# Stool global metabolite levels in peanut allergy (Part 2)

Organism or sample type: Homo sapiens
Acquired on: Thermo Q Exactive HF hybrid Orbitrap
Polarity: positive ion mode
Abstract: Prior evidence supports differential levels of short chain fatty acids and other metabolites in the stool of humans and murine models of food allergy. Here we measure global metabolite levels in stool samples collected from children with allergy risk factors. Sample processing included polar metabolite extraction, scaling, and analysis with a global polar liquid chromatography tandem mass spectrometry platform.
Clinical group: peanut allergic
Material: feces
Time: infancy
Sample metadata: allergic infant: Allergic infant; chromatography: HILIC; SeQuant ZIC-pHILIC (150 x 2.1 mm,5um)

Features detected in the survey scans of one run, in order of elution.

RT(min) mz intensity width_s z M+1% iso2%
9.82 316.1020 1.5e5 5 - - -
9.82 236.1828 1.5e5 6 - - -
9.84 317.2166 4.8e5 24 - - -
9.84 278.1220 4.3e5 27 - - -
9.84 199.6227 4.3e5 11 - - -
9.84 244.0803 3.8e5 25 - - -
9.84 198.0882 3.1e5 11 - - -
9.84 166.0866 2.4e5 24 - - -
9.84 295.1199 1.7e5 13 - - -
9.84 242.0880 1.5e5 14 - - -
9.84 170.0923 1.5e5 8 - - -
9.84 334.1835 1.2e5 11 - - -
9.87 148.0966 8.1e5 16 - - -
9.87 138.0554 4.4e5 11 - - -
9.87 244.0781 3.6e5 23 - - -
9.87 528.2335 3.2e5 24 - - -
9.87 150.0581 2.7e5 24 - - -
9.87 213.0992 2.7e5 12 - - -
9.87 568.2591 2.4e5 25 - - -
9.87 316.0983 2.0e5 10 - - -
9.87 379.1685 2.0e5 6 - - -
9.87 291.1197 1.9e5 21 - - -
9.87 345.1274 1.8e5 17 - - -
9.87 301.1125 1.8e5 10 - - -
9.87 503.2114 1.5e5 16 - - -
9.87 372.1397 1.5e5 21 - - -
9.89 600.2537 5.5e5 11 1 44 -
9.89 139.0179 3.6e5 22 - - -
9.89 148.1179 2.9e5 21 - - -
9.89 293.0785 2.8e5 11 - - -
9.89 389.2366 2.8e5 14 - - -
9.89 162.1496 2.7e5 11 - - -
9.89 126.0553 2.1e5 19 - - -
9.89 235.1183 1.8e5 10 - - -
9.89 375.2222 1.7e5 17 - - -
9.89 342.1408 1.6e5 25 - - -
9.89 354.2843 1.5e5 28 - - -
9.92 135.1018 7.7e5 44 - - -
9.92 146.0534 6.8e5 13 - - -
9.92 205.0907 3.8e5 20 - - -
